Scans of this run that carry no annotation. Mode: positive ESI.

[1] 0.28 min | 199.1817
199.1807(100) 100.0772(61) 114.0564(25) 83.0868(9) 111.0453(7) 107.0871(7) 155.0718(7) 81.0711(6) 101.0614(5) 111.1187(5) 113.0620(5)

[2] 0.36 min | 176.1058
135.0794(100) 176.1057(86) 134.0715(49) 150.0552(48) 82.0539(40) 108.0698(24) 83.0616(17) 94.0541(16) 88.0230(15) 95.0618(14) 153.0916(6) 136.0842(6) 161.0839(6) 93.0458(5) 136.0643(5) 148.0887(5) 149.0966(4) 119.0869(4)

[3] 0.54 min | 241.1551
241.1545(100) 105.0037(23) 171.0142(12) 199.0119(8) 86.9942(7) 196.0633(7) 195.1252(6) 98.9856(6) 189.0271(6) 224.0589(6) 180.0680(6) 217.0223(5) 223.1097(5) 215.0061(3) 123.0151(3) 150.0562(3) 152.0718(3) 224.0925(2)

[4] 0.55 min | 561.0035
248.9917(100) 205.0019(89) 186.9914(79) 230.9849(47) 386.9865(35) 404.9970(30) 267.0021(11) 249.9957(11) 342.9974(10) 161.0143(8) 168.9832(7) 406.0100(7) 299.0129(6) 212.9742(6) 223.0167(6) 368.9860(5) 231.9889(5) 187.9976(5)

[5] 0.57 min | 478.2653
120.0810(100) 166.0887(95) 88.1134(14) 433.2131(12) 163.0403(11) 177.0558(9) 209.0839(8) 335.0705(8) 136.0555(7) 166.8852(7) 254.1002(6) 286.2356(6) 375.7214(6)

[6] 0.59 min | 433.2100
155.0724(100) 433.2076(31) 173.0833(23) 217.1107(16) 111.0457(15) 83.0505(9) 156.0759(8) 389.1880(8) 120.0823(7) 127.0772(6) 129.0561(3) 166.0878(3) 163.0408(3) 253.0581(2) 85.0294(2) 174.0862(2) 101.0606(2) 156.0640(2)

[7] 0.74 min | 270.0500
113.9654(100) 226.0598(49) 131.9742(48) 248.9918(45) 186.9912(35) 230.9849(24) 207.9720(23) 225.9833(23) 247.0339(23) 205.0051(22) 157.0369(22) 270.0502(21) 184.9557(20) 203.0428(18) 175.0473(17) 158.9980(17) 185.0319(15) 267.0421(15)

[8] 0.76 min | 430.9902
155.0703(100) 172.9921(63) 216.9797(47) 170.9765(32) 104.9649(31) 173.0834(26) 217.1105(23) 242.9619(17) 310.9872(14) 122.9749(13) 266.9981(12) 90.9490(12) 178.0518(12) 132.9598(12) 188.9866(11) 187.0080(11) 202.9655(10) 198.9711(8)

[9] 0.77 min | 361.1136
361.1111(100) 164.0341(94) 317.1207(50) 182.0449(29) 275.1101(13) 318.1235(9) 136.0410(7) 165.0399(7) 147.0461(5) 215.0553(5) 127.0407(5) 85.0298(4) 163.0415(4) 169.0283(3) 145.0514(3) 165.0564(3) 183.0502(3) 227.0539(2)

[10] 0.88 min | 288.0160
200.9843(100) 181.9901(75) 267.0433(36) 150.9933(33) 163.0410(33) 139.0409(32) 158.9761(27) 249.0317(21) 242.0132(17) 224.0016(15) 127.0404(12) 218.9973(11) 113.9648(11) 135.0455(11) 265.0046(11) 165.9967(9) 285.0533(9) 90.9777(8)

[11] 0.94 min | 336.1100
336.1058(100) 163.0394(19) 332.1846(3) 159.8764(3) 81.0158(3) 78.0512(2)

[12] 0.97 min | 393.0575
149.0254(100) 163.0389(85) 231.0113(85) 150.0269(55) 393.0586(14) 185.0241(14) 145.0297(5) 230.9907(5) 151.0302(5) 167.0344(4) 135.0457(4) 245.0984(4) 164.0452(4) 190.7967(3) 191.0121(3) 233.0290(3) 258.2198(3)

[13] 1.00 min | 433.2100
155.0702(100) 433.2072(36) 173.0809(19) 217.1069(14) 111.0444(11) 389.1806(9) 83.0505(8) 156.0760(8) 163.0411(7) 127.0773(5) 198.0246(3) 237.1151(3) 390.1911(2) 174.0865(2) 83.0867(2) 429.0747(2) 199.0985(2) 218.1120(2)

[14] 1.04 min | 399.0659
163.0390(100) 225.0133(53) 399.0659(46) 127.0407(20) 284.9917(19) 109.0299(16) 267.0284(16) 152.0717(11) 85.0294(11) 90.9777(9) 194.0831(9) 260.0963(8) 147.0665(8) 147.0450(6) 226.0196(6) 164.0443(5) 381.0597(5) 266.9811(5)

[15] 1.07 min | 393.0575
163.0390(100) 231.0111(68) 149.0254(43) 150.0268(30) 185.0209(13) 393.0602(13) 145.0303(12) 135.0457(11) 167.0356(4) 232.0173(4) 237.0106(3) 204.0303(3) 151.0308(3) 164.0438(3) 286.0341(3) 255.0226(2) 365.0590(2) 117.0357(2)

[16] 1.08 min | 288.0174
200.9845(100) 181.9899(67) 267.0432(41) 158.9742(40) 242.0111(34) 249.0279(32) 224.0007(22) 285.0494(21) 265.0031(19) 218.9959(17) 165.9955(17) 176.9871(16) 150.9914(16) 161.0123(15) 143.0020(14) 163.0414(14) 200.0039(13) 288.0209(12)

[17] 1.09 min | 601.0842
163.0388(100) 409.0300(35) 164.0438(12) 303.0003(11) 252.9814(7) 145.0298(7) 427.0362(6) 234.9716(5) 363.0193(5) 330.9903(4) 402.9672(4) 255.0183(3) 135.1552(3) 276.9806(3) 132.0093(3)

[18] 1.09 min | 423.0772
163.0390(100) 351.0715(14) 377.0780(12) 145.0304(9) 164.0443(7) 271.0484(7) 147.0455(4) 135.0451(4) 333.0609(3) 261.0491(3) 221.0321(2) 223.0219(2) 125.8930(2) 146.0043(2)

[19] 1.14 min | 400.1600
163.0389(100) 177.0571(24) 145.0301(13) 127.0404(11) 260.0942(5) 194.0837(5) 135.0451(5) 85.0295(4) 152.0724(4) 226.0206(4) 225.0150(4) 164.0443(4) 109.0298(3) 222.0779(3) 176.0721(3) 194.0458(3) 335.8667(3) 111.0449(3)

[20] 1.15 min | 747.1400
163.0389(100) 231.0112(99) 393.0546(60) 377.0869(28) 429.0792(26) 185.0242(23) 411.0669(18) 237.0109(17) 255.0219(17) 164.0441(16) 273.0311(9) 555.0914(8) 232.0179(6) 573.1000(6) 394.0738(5) 215.0553(5) 235.7454(4) 135.0458(4)

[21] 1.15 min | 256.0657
169.0347(100) 187.0451(56) 145.0347(31) 170.0363(22) 251.0610(16) 163.0412(14) 192.0510(12) 188.0495(10) 171.0346(10) 189.0456(7) 127.0255(6) 146.0377(6) 197.0318(4) 168.0521(3) 147.0332(3) 87.0454(3) 256.0680(2) 135.0452(2)

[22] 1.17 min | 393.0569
163.0390(100) 231.0112(77) 149.0233(32) 150.0268(17) 185.0218(10) 164.0427(10) 393.0526(9) 135.0444(8) 232.0191(8) 145.0305(8) 255.0210(4) 195.0500(3) 237.0090(3) 151.0299(2) 167.0353(2) 168.0401(2) 117.0350(2) 194.0475(1)

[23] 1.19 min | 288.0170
200.9845(100) 181.9900(65) 267.0384(37) 249.0281(35) 158.9741(34) 242.0108(26) 150.9937(26) 285.0490(21) 163.0392(21) 176.9841(20) 224.0042(20) 265.0039(14) 218.9988(14) 165.9973(13) 143.0035(11) 201.9904(11) 200.0040(11) 182.9770(10)

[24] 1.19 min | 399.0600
163.0389(100) 225.0133(44) 399.0650(32) 267.0288(20) 194.0842(17) 127.0404(13) 90.9778(7) 85.0294(7) 81.0712(5) 109.0297(5) 370.0869(5) 152.0719(5) 226.0195(5) 378.3265(4) 85.1026(4) 296.1125(4) 164.0441(4) 101.0608(4)

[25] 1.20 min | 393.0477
231.0112(100) 163.0391(55) 149.0234(28) 185.0213(15) 150.0288(14) 393.0442(8) 232.0188(7) 145.0303(7) 164.0450(6) 230.9896(5) 195.0495(4) 135.0457(2) 194.0469(2) 233.0195(2) 167.0352(2) 333.1996(1) 186.0270(1) 237.0115(1)

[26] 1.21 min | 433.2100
155.0703(100) 433.2069(36) 173.0809(20) 217.1071(15) 111.0445(13) 156.0737(12) 389.1794(10) 83.0506(7) 163.0410(7) 218.1141(6) 237.1162(6) 129.0557(5) 199.0981(4) 127.0770(3) 101.0612(2) 174.0863(2) 390.1901(2) 219.1022(2)

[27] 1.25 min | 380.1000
380.0948(100) 163.0390(47) 135.0455(21) 147.0458(12) 218.0446(10) 145.0298(10) 231.8321(5) 185.1076(5)

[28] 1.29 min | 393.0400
231.0110(100) 163.0389(32) 185.0209(15) 149.0233(11) 393.0418(8) 232.0149(8) 150.0268(7) 230.9794(3) 164.0444(3) 145.0301(3) 233.0195(2) 186.0261(1)

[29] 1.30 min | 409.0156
237.0070(100) 248.0570(42) 255.0217(35) 163.0415(31) 147.0456(16) 238.0125(13) 185.0448(12) 218.9995(10) 134.8745(8) 281.0383(8) 270.1319(8)

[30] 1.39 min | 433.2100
155.0702(100) 433.2074(34) 173.0807(21) 111.0444(13) 217.1073(13) 83.0506(11) 156.0736(11) 237.1163(10) 389.1802(10) 129.0564(7) 219.1052(7) 198.0249(6) 163.0409(5) 345.1587(4) 113.0607(3) 193.0875(3) 272.0254(3) 191.1082(2)

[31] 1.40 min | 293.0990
293.0992(100) 205.0530(25) 142.0880(11) 147.0457(9) 85.0297(9) 168.0674(8) 163.0402(7) 81.9173(5) 102.0153(5)

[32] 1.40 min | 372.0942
164.0364(100) 147.0460(64) 163.0389(43) 136.0410(21) 177.0572(20) 182.0449(19) 194.0475(13) 145.0302(13) 148.0495(11) 165.0394(5) 109.0292(5) 127.0399(4) 166.0521(4) 91.0553(3) 179.0627(3) 85.0295(3) 119.0501(3) 117.0344(3)

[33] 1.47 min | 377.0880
377.0836(100) 215.0558(37) 163.0387(35) 147.0463(35) 231.0153(26) 185.0223(14) 169.0284(9) 179.0550(9) 197.0439(7) 199.0633(5) 177.0096(4) 257.8342(4) 178.0514(4) 216.1732(4) 290.3631(4) 145.0605(4) 112.9081(4)

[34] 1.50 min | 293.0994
293.0989(100) 85.0298(10) 147.0454(10) 163.0412(8) 145.0511(7) 200.9868(6) 87.0455(6) 245.9495(6) 183.1438(5) 112.0008(5)

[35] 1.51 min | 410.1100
410.1057(100) 248.0535(34) 203.0546(13) 147.0454(9) 185.0441(8) 163.0411(6) 177.0566(5) 259.1810(4) 145.0290(4)

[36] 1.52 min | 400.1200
177.0547(100) 147.0442(42) 163.0397(37) 127.0393(29) 145.0302(28) 194.0483(22) 194.0844(21) 85.0299(19) 109.0298(19) 81.0712(18) 97.0297(17) 260.0953(15) 81.0345(10) 152.0724(8) 176.0723(8) 99.0455(7) 166.0878(7) 222.0791(6)

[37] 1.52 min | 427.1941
427.1938(100) 147.0441(29) 85.0296(4) 163.0402(4) 119.0509(3) 151.9178(3)

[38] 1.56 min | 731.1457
231.0111(100) 393.0425(40) 163.0390(31) 361.0879(30) 147.0443(27) 394.0799(16) 185.0242(15) 232.0176(6) 215.0550(5) 169.0276(3) 81.8678(3) 322.1759(3) 242.0277(3) 178.0519(3) 159.1182(3) 82.0593(3)

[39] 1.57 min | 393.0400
231.0112(100) 163.0390(57) 185.0210(15) 149.0235(9) 232.0145(8) 164.0426(6) 145.0286(5) 150.0271(5) 393.0429(5) 135.0443(4) 204.0273(4) 147.0437(2) 186.0244(2) 213.0004(2) 177.0549(1)

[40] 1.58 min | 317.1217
317.1259(100) 102.0929(25) 155.0681(16) 185.0419(15) 123.1173(10) 216.1270(7) 147.0454(6) 203.0557(6) 179.0726(6) 116.1084(5) 118.0874(4) 223.0416(2) 87.0454(2) 81.0711(2) 148.0503(2) 163.0403(2) 127.0404(2) 125.0041(2)

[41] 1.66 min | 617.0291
163.0390(100) 454.9986(81) 237.0070(65) 150.9918(31) 264.9867(30) 255.0183(28) 177.0072(25) 283.0021(23) 221.0002(17) 273.0326(16) 131.0031(16) 158.9984(14) 149.0141(13) 169.0041(13) 190.9889(12) 208.9997(11) 238.0130(10) 100.9922(10)

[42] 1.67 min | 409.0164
163.0388(100) 248.0533(54) 203.0554(25) 229.1225(10) 237.0089(10) 145.0301(10) 177.0560(9) 185.0443(9) 135.0455(9) 164.0439(7) 247.0593(7) 255.0215(6) 218.7755(6) 147.0459(6) 273.0317(6) 114.1186(6) 203.0385(5) 208.9178(5)

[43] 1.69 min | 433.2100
155.0703(100) 163.0390(45) 433.2064(41) 231.0115(25) 237.1122(21) 173.0808(20) 217.1072(16) 111.0457(15) 208.0640(13) 156.0759(12) 389.1805(9) 193.0864(9) 83.0497(9) 219.1018(8) 135.0457(7) 129.0562(7) 271.0645(6) 209.1571(6)

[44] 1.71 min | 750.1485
380.0950(100) 163.0389(24) 381.0984(19) 218.0421(8) 177.0569(3) 185.0435(3) 231.0141(2) 382.1050(2) 145.0299(1) 147.0456(1) 669.6101(1)

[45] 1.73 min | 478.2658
209.0809(100) 163.0388(93) 149.0601(44) 177.0571(33) 181.0878(11) 121.0660(10) 164.0437(7) 443.3124(7) 176.0097(7) 291.2990(7) 284.8125(6) 93.0345(5)

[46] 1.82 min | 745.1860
391.0997(100) 231.0110(94) 377.0912(80) 177.0547(45) 215.0527(33) 169.0260(26) 392.1031(23) 199.0368(21) 147.0442(18) 377.0496(17) 197.0448(13) 378.0901(13) 178.0523(13) 163.0412(12) 145.0304(10) 196.0628(5) 230.9899(5) 373.0938(5)

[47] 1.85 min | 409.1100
203.0524(100) 248.0529(94) 177.0545(70) 229.1198(45) 185.0421(42) 145.0283(29) 247.0617(17) 163.0405(16) 218.9763(9) 231.1014(9) 147.0453(8) 204.0580(7) 246.0528(6) 133.1023(6) 266.9860(6) 249.0584(5) 117.0346(5) 352.4216(5)

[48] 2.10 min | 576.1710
314.0720(100) 430.1133(33) 368.0762(32) 329.0718(24) 86.0617(23) 315.0698(22) 299.0608(21) 327.0497(19) 203.0850(16) 431.1148(10) 85.0300(8) 369.0809(7) 345.0674(7) 177.0578(6) 413.0967(6) 314.0320(6) 412.1124(5) 311.0618(5)

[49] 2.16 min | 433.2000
155.0703(100) 208.0640(47) 433.2057(32) 173.0834(25) 111.0456(19) 237.1120(18) 265.9872(16) 209.1169(15) 217.1070(13) 219.1051(12) 191.1065(11) 207.0685(11) 83.0506(9) 271.0646(9) 209.0674(9) 389.1876(8) 127.0770(8) 129.0562(8)

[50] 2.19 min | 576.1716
314.0655(100) 368.0762(32) 430.1127(30) 299.0547(26) 86.0606(25) 329.0653(24) 315.0709(21) 327.0488(14) 345.0599(9) 431.1170(8) 85.0298(8) 369.0797(8) 394.0928(7) 353.0646(6) 413.0864(6) 330.0748(6) 412.1012(5) 300.0589(4)

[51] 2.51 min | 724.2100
216.0867(100) 413.0862(65) 299.0545(45) 395.0836(33) 329.0653(32) 152.0707(28) 327.0564(27) 498.1035(26) 444.0916(23) 140.0708(22) 414.0981(20) 315.0554(15) 204.0896(14) 217.0932(12) 186.0787(12) 396.0866(11) 85.0297(10) 560.1450(6)

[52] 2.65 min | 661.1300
661.1359(100) 359.0945(36) 313.0755(5) 360.1021(4) 329.0687(4) 471.0841(4) 270.0315(3) 92.9053(3) 77.9241(2)

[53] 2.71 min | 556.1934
399.1188(100) 400.1224(32) 367.0924(15) 295.1072(11) 339.0980(8) 368.0987(7) 353.1130(6) 293.0924(5) 323.1022(4) 279.0766(4) 401.1346(4) 296.1173(3) 321.0927(3) 311.1083(3) 325.1233(3) 369.1124(3) 280.0881(3) 267.1169(2)

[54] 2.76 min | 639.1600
303.0498(100) 331.0811(59) 304.0532(20) 85.0290(16) 332.0844(13) 431.0973(13) 413.0866(13) 299.0546(10) 395.0763(8) 449.1073(8) 127.0407(6) 129.0547(4) 367.0800(4) 145.0498(4) 97.0291(4) 303.0021(3) 317.0701(3) 432.1071(3)

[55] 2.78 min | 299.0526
299.0549(100) 272.0916(12) 165.0205(9) 202.1104(8) 273.0441(8) 183.0314(8) 123.1186(7) 81.0711(6) 268.0465(5) 95.0870(3) 143.0956(2) 257.0732(2) 137.0244(2) 245.0458(2) 143.0853(1) 163.1135(1) 145.0507(1) 213.0425(1)

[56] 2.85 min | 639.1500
303.0497(100) 304.0530(18) 85.0290(12) 331.0811(9) 413.0862(6) 431.0964(5) 395.0764(5) 449.1062(5) 299.0600(4) 97.0289(3) 129.0563(3) 303.0010(3) 332.0894(2) 305.0607(2) 127.0407(2) 145.0511(2) 329.0719(2) 287.0564(1)

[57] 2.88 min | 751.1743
299.0548(100) 413.0866(90) 395.0763(36) 605.1138(28) 287.0553(28) 587.1018(25) 329.0653(22) 569.0931(22) 414.0904(20) 85.0290(20) 300.0580(20) 367.0818(12) 431.0991(12) 396.0866(10) 606.1296(9) 588.1182(9) 129.0564(9) 288.0638(8)

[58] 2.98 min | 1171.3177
431.0972(100) 413.0870(81) 395.0767(64) 299.0547(56) 449.1087(34) 432.1072(26) 367.0875(23) 414.0972(20) 353.0714(20) 85.0298(18) 287.0595(16) 339.0929(15) 329.0696(14) 300.0619(13) 396.0867(9) 369.0645(9) 397.0933(8) 311.0584(7)

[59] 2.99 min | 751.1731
413.0867(100) 299.0548(99) 395.0756(48) 287.0546(43) 605.1121(34) 329.0668(24) 414.0893(24) 431.0977(23) 85.0298(21) 587.1117(19) 300.0636(19) 396.0860(17) 367.0877(15) 353.0702(13) 606.1301(11) 129.0557(7) 288.0619(6) 339.0918(6)

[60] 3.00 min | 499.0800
499.0855(100) 363.0897(74) 365.1051(37) 309.0362(20) 308.0291(19) 130.0515(18) 335.1484(17) 307.1538(13) 81.0713(13) 269.1796(9) 325.1688(9) 85.0298(8) 207.1414(8) 289.1481(8) 177.1298(7) 431.1996(6) 84.0456(6) 133.1022(3)

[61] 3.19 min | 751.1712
299.0543(100) 413.0866(83) 605.1126(60) 329.0653(29) 395.0748(28) 414.0913(25) 287.0602(22) 300.0631(22) 569.1030(22) 587.1153(16) 606.1252(15) 323.0587(8) 85.0296(7) 339.0545(7) 570.1099(6) 327.0541(6) 311.0602(5) 351.0577(5)

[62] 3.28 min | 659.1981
331.0810(100) 332.0843(20) 497.1439(17) 329.0658(8) 498.1473(6) 315.0489(6) 316.0621(3) 333.0872(3) 151.0412(2) 330.0735(1) 241.0531(1)

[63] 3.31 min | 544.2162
284.1490(100) 254.1384(38) 498.2095(22) 285.1519(16) 266.1382(12) 544.2202(12) 235.1203(10) 499.2134(10) 221.1046(10) 181.0860(8) 255.1454(5) 284.1194(5) 220.1005(5) 209.1071(5) 195.1043(4) 215.0701(4) 85.0295(2) 207.0676(2)

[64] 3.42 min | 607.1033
331.0809(100) 332.0843(21) 315.0493(14) 395.0766(10) 299.0547(8) 527.1550(8) 413.0859(6) 331.0446(5) 367.0818(4) 316.0557(4) 431.0975(4) 339.0918(4) 331.0262(3) 528.1558(3) 329.0716(3) 85.0291(3) 270.0518(2) 333.0882(2)

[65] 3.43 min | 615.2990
615.2974(100) 569.2925(64) 570.2986(24) 451.2368(9) 453.0869(7) 457.2138(7) 437.0890(6) 551.2919(2) 85.0296(2) 471.2249(2) 291.2024(2) 349.0345(2) 331.1017(2) 414.7305(2) 265.0905(2) 356.2950(2) 75.0070(2) 461.0334(2)

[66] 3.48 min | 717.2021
331.0809(100) 332.0844(21) 555.1495(14) 329.0652(11) 527.1547(9) 315.0493(6) 556.1545(5) 316.0559(4) 528.1672(3) 330.0756(2) 153.0206(2) 207.0686(2) 333.0926(2) 147.0458(2) 270.0537(1)

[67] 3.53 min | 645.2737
645.2702(100) 509.1480(84) 507.1311(68) 395.0830(31) 445.1420(29) 510.1609(28) 413.0949(27) 299.0607(27) 447.1542(25) 449.1340(24) 129.0558(20) 331.0844(12) 111.0451(11) 347.1003(10) 83.0503(9) 459.1013(9) 161.0610(9) 508.1420(8)

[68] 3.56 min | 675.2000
331.0809(100) 332.0843(19) 329.0659(15) 315.0502(12) 328.1299(10) 161.0598(10) 186.1155(9) 316.0616(7) 193.0883(6) 373.0978(6) 331.0453(5) 153.0204(4) 270.0559(4) 675.2072(4) 191.0722(4) 413.0904(2) 133.0661(2) 105.0709(2)

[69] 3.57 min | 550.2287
237.0757(100) 191.0703(25) 149.0599(19) 177.0547(16) 238.0788(14) 148.0538(11) 209.0816(11) 162.0333(7) 81.0713(7) 121.0662(7) 163.0775(7) 106.0428(5) 237.0534(5) 131.0506(4) 103.0553(2) 181.0881(2) 153.0924(2) 135.1180(2)

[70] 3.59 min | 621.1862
287.0546(100) 283.0599(84) 397.0915(83) 379.0813(65) 299.0544(35) 351.0859(31) 443.0980(29) 393.0978(28) 85.0290(26) 398.1032(21) 413.0859(21) 288.0579(20) 365.1026(20) 284.0657(20) 323.0970(18) 380.0917(15) 271.0646(15) 333.0819(14)

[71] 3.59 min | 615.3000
615.2966(100) 569.2930(69) 471.2216(34) 570.3087(21) 453.0885(14) 472.2306(12) 331.1054(7) 431.1961(7) 85.0297(7) 299.0598(7) 201.0392(6) 569.2149(5) 571.3104(5) 191.0726(5) 430.4219(4) 435.0720(4) 123.1182(4) 84.0192(4)

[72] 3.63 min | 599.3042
599.3033(100) 515.2104(17) 85.0299(5) 501.2402(4) 516.2232(4) 299.0611(3) 184.0749(2) 333.0398(1) 437.2553(1) 453.0817(1) 502.2426(1) 123.1184(1) 203.0543(1) 293.3437(1) 361.0994(1) 331.0848(1) 220.8932(1) 287.0605(1)

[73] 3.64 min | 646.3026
499.2467(100) 364.1942(50) 500.2495(35) 162.0218(34) 467.2210(34) 179.0485(28) 81.0712(26) 346.1893(23) 233.0633(18) 308.0961(16) 321.1548(11) 468.2305(8) 116.0177(8) 76.0227(8) 646.3117(7) 231.0457(7) 357.1542(7) 396.2232(6)

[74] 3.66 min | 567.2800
567.2775(100) 405.2285(4) 85.0296(3) 127.0402(3) 145.0509(3) 163.0612(2) 81.0709(2) 259.0801(2) 542.0799(2) 95.0864(2) 189.0931(1) 538.6251(1) 540.0510(1) 93.0710(1) 150.0963(1)

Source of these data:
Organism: Zea mays
Mass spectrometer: Q-Exactive
Method: Q-Exactive LC-MS/MS
Health: healthy
Study: 3D-Maize I
